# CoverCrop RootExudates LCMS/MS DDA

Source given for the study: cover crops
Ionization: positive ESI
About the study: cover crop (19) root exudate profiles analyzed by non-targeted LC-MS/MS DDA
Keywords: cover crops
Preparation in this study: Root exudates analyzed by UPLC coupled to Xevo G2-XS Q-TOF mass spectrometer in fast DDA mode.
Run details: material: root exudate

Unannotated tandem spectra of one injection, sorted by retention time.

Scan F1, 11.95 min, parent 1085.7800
strong (>30%): 1085.787
medium (5-30%): 505.300 578.746 633.353 682.933 924.336 936.566 968.501 1002.388 1008.421 1017.505 1037.684 1039.630 1050.122

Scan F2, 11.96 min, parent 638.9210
strong (>30%): 273.185 283.263 331.218 381.135 411.298 431.285 634.349 638.915
medium (5-30%): 117.089 403.275 451.280 453.275 481.270 616.402

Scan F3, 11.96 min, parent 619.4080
strong (>30%): 619.412
medium (5-30%): 116.074 328.713 409.038 572.370 589.366
weak (<5%): 153.030 177.114 189.160 311.293 358.710 514.957 561.228 583.393

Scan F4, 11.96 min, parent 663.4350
strong (>30%): 523.471 663.438
medium (5-30%): 523.491
weak (<5%): 123.133 154.141 254.244 336.252 386.318 395.239 557.990 603.458 628.444 640.741 643.920

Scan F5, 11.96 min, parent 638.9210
strong (>30%): 82.035 101.123 145.131 161.126 217.186 251.174 283.266 283.283 388.254 476.814 557.145 562.706 605.391 613.713

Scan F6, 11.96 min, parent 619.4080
strong (>30%): 101.104 159.122 160.915 231.125 238.249 301.234 317.011 379.401 381.252 421.196 436.304 444.499 520.469 583.918

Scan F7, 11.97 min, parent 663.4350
strong (>30%): 523.472 663.436
medium (5-30%): 473.480
weak (<5%): 145.108 283.151 304.741 367.197 399.198 511.337 548.678 551.348 574.928 621.336 640.736

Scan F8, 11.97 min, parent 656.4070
strong (>30%): 125.127 137.111 170.120 174.126 175.127 345.212 400.244 482.383 483.119 492.912 512.252 597.309 622.753 648.370

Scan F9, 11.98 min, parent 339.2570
strong (>30%): 81.070 123.125 155.002 155.047 200.129 223.097 233.228 235.001 237.074 257.157 258.183 279.118 279.158 296.228

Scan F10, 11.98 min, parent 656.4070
strong (>30%): 145.104 164.025 216.811 283.259 297.287 298.278 331.052 362.234 420.896 469.354 572.387 622.427 627.431 643.670

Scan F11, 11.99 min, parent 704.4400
strong (>30%): 704.450
weak (<5%): 367.189 376.221 425.669 468.253 519.283 537.344 542.963 544.103 605.252 671.436 671.934 695.413 700.169

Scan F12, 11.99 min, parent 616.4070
strong (>30%): 59.049 115.084 118.094 175.133 175.142 177.123 179.114 193.121 238.155 305.209 330.154 448.225 576.442 579.453

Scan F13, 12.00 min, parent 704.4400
strong (>30%): 704.443
medium (5-30%): 90.979 168.117 303.853 341.237 343.213 345.929 385.256 635.976 645.380 661.162 671.451 682.930
weak (<5%): 361.128

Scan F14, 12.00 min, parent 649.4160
strong (>30%): 83.042 287.151 367.191 376.174 419.266 424.076 437.961 482.974 506.111 554.304 591.339 613.759 626.393 631.449

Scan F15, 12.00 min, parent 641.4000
strong (>30%): 117.103 199.125 211.174 239.237 256.243 322.921 327.208 360.174 383.157 421.722 501.387 541.316 543.389 555.455

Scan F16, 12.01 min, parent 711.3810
strong (>30%): 367.189 711.389
medium (5-30%): 87.048 147.106 156.108 230.151 253.144 367.207 368.193 397.225 425.155 473.335 678.958 689.787

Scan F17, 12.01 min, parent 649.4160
strong (>30%): 117.098 306.209 391.152 404.220 430.783 447.942 505.616 608.329 609.342 610.239 611.412 626.748 632.327 636.926

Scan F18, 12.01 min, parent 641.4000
strong (>30%): 95.086 313.864 344.212 347.274 351.229 367.187 403.653 405.296 501.376 580.287 612.405 614.377 626.393 628.134

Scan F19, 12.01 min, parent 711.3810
strong (>30%): 367.190 711.387
medium (5-30%): 81.035 159.144 271.151 316.199 367.172 368.204 427.280 703.417
weak (<5%): 142.940 358.100 393.107 597.488

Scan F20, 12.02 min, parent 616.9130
strong (>30%): 117.087 117.098 133.089 133.109 171.118 222.141 301.225 419.262 447.963 553.194 561.368 583.380 584.397 616.910

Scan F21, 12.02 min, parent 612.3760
strong (>30%): 115.077 133.093 191.070 249.860 267.125 367.207 427.744 459.253 486.255 503.289 517.886 523.267 566.363 574.251

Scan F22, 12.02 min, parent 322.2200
strong (>30%): 69.067 83.067 97.063 136.060 136.075 154.075 175.149 188.143 221.148 241.138 261.188 282.218 304.223 308.202

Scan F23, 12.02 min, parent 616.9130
strong (>30%): 99.077 176.989 341.312 368.672 390.228 399.182 415.192 452.212 478.670 533.338 565.373 568.912 584.428 597.124

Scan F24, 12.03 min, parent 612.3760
strong (>30%): 89.065 131.072 155.101 189.147 207.131 254.149 257.250 284.275 327.129 403.248 480.578 497.297 500.380 573.662

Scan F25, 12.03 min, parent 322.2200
strong (>30%): 96.983 98.982 114.063 137.056 137.129 151.153 191.077 194.123 210.097 217.087 219.208 277.149 278.194 305.266

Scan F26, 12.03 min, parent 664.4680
strong (>30%): 523.472 524.475
weak (<5%): 250.117 431.227 435.141 488.346 493.683 584.436

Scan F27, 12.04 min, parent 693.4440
strong (>30%): 90.068 177.029 383.173 397.354 519.731 593.322 607.916 611.347 612.912 631.601 652.113 655.738 675.092 675.430

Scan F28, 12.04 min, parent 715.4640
strong (>30%): 715.474
medium (5-30%): 133.086
weak (<5%): 113.108 198.959 310.895 496.799 556.662 573.341 600.286 602.698 615.464 635.082 685.603 686.890

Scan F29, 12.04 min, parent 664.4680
strong (>30%): 523.475
medium (5-30%): 59.048 165.941 211.219 524.473 524.497 632.884 664.459
weak (<5%): 261.078 267.125 525.481

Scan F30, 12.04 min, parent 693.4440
strong (>30%): 693.447
medium (5-30%): 309.287 415.362 675.445
weak (<5%): 163.063 310.294 311.285 331.133 534.574 559.695 568.129 615.413 630.548 633.303

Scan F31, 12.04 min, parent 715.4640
strong (>30%): 715.456
medium (5-30%): 186.116 198.129 295.202 362.732 376.322 425.170 468.282 473.232 558.952 650.009 669.956 706.413 712.788

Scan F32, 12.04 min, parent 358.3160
strong (>30%): 144.929 159.967 229.114 261.220 358.314
medium (5-30%): 185.055 185.117 203.165 213.056 238.116 255.205 314.228 318.172 341.168

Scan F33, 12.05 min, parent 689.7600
strong (>30%): 115.081 135.080 199.090 212.148 217.186 325.207 368.200 384.172 387.074 443.301 564.828 606.903 633.303 662.438

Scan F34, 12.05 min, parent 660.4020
strong (>30%): 213.110 217.183 382.339 390.231 397.200 400.263 449.214 489.363 526.234 529.907 533.825 536.198 538.956 574.714

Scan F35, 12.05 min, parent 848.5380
strong (>30%): 848.538
medium (5-30%): 715.500
weak (<5%): 115.849 206.894 221.147 509.133 563.512 571.997 590.256 609.315 733.467 737.509 765.067 790.432

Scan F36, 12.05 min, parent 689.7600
strong (>30%): 230.148 231.092 296.339 311.012 433.134 521.075 549.477 549.500 550.028 561.351 585.177 617.354 633.325 664.764

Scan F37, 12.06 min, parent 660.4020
strong (>30%): 660.405
medium (5-30%): 93.069 158.114 221.152 341.224 383.178 474.082 491.278 500.293 531.309 570.609 579.421 653.978 654.379

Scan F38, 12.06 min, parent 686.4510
strong (>30%): 686.441
medium (5-30%): 117.091 164.007 272.092 277.985 395.173 445.278 523.482 529.417 583.384 583.954 603.405 611.918 619.304

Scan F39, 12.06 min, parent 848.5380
strong (>30%): 848.538
medium (5-30%): 826.052
weak (<5%): 175.138 284.081 383.204 527.156 564.492 583.892 597.799 781.326 787.471 794.569 819.148 831.619

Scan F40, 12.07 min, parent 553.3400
strong (>30%): 89.057 245.085 252.153 277.172 315.286 332.183 336.230 341.256 383.162 514.244 517.481 534.311 534.414 539.013

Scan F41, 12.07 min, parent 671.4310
strong (>30%): 133.089 135.084 159.140 203.173 208.138 213.114 232.815 288.197 301.080 427.295 459.274 636.447 653.498 657.367

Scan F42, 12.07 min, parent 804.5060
strong (>30%): 804.509
weak (<5%): 103.074 190.132 361.225 371.172 461.295 491.391 511.488 602.849 605.899 632.866 642.909 651.599 758.424

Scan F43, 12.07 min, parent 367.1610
strong (>30%): 142.939 166.066 170.994 197.047 221.081 237.098 253.104 305.135 317.319 323.050 332.281
medium (5-30%): 137.057 205.119 326.310

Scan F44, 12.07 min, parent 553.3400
strong (>30%): 133.085 430.780 533.689
medium (5-30%): 59.050 183.945 222.085 266.210 270.214 367.195 371.105 386.773 483.941 497.246 532.331

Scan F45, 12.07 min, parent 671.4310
strong (>30%): 215.148 327.146 421.953 477.248 480.325 484.359 544.000 554.167 562.360 568.384 616.085 643.286 645.389 650.897

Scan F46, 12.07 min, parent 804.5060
strong (>30%): 804.513
weak (<5%): 133.092 191.135 215.177 462.192 500.308 544.653 559.772 567.395 583.407 617.449 675.317 719.159 723.339

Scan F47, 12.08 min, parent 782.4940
strong (>30%): 782.497
weak (<5%): 159.110 177.109 221.129 281.184 410.303 455.158 620.950 654.345 665.091 679.542 762.530 765.132 772.406

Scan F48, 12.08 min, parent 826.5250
strong (>30%): 826.526
weak (<5%): 171.099 211.143 245.023 287.689 515.311 555.169 667.220 716.966 754.248 776.189 776.483 781.450 786.414

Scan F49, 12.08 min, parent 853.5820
strong (>30%): 853.582
medium (5-30%): 805.006 836.524
weak (<5%): 96.927 117.086 233.114 367.188 459.244 509.333 524.813 550.294 562.371 837.007 845.578

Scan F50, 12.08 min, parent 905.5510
strong (>30%): 905.543
medium (5-30%): 117.094 349.192 363.153 644.031 698.805 738.484 806.648 824.306
weak (<5%): 519.995 562.367 672.314 694.470 897.118

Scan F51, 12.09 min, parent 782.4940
strong (>30%): 782.497
weak (<5%): 102.067 117.095 157.124 219.180 316.915 341.198 659.201 672.065 700.329 700.891 723.546 738.288 761.514

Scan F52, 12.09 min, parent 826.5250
strong (>30%): 826.527
medium (5-30%): 669.156
weak (<5%): 115.076 207.783 275.230 327.017 427.338 519.319 533.814 767.396 780.546 782.474 790.630 820.928

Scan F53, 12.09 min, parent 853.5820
strong (>30%): 853.594
weak (<5%): 111.083 112.111 212.121 314.160 522.843 680.908 692.420 732.893 785.548 794.883 804.913 830.423 836.544

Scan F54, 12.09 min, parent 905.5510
strong (>30%): 905.541
medium (5-30%): 355.083 453.335 549.235 561.112 597.380 764.472 770.447 789.396 864.511 865.348 877.626 895.256
weak (<5%): 888.656

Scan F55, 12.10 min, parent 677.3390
strong (>30%): 136.086 161.127 185.090 214.159 217.153 225.886 334.211 425.134 429.278 444.538 448.211 508.787 561.433 570.803

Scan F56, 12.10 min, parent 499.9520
strong (>30%): 96.922 128.108 158.919 161.092 175.126 189.139 249.082 270.238 296.198 297.189 340.098 377.145 475.654 483.213

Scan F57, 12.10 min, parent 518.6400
strong (>30%): 71.087 115.075 159.066 175.035 176.133 269.117 301.155 313.135 317.211 383.167 383.183 398.331 459.292 477.335

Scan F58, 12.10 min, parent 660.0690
strong (>30%): 103.040 115.109 125.062 178.120 193.134 194.125 351.177 411.267 427.157 483.360 546.232 607.020 625.415 645.629

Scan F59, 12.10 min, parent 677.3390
strong (>30%): 194.120 233.177 237.168 430.276 500.422 510.986 535.478 537.510 557.407 563.009 598.018 618.389 647.446 651.975

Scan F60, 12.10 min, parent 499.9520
strong (>30%): 113.967 124.081 151.148 218.123 259.125 259.159 259.177 297.183 347.109 368.292 377.800 400.226 403.788 460.327
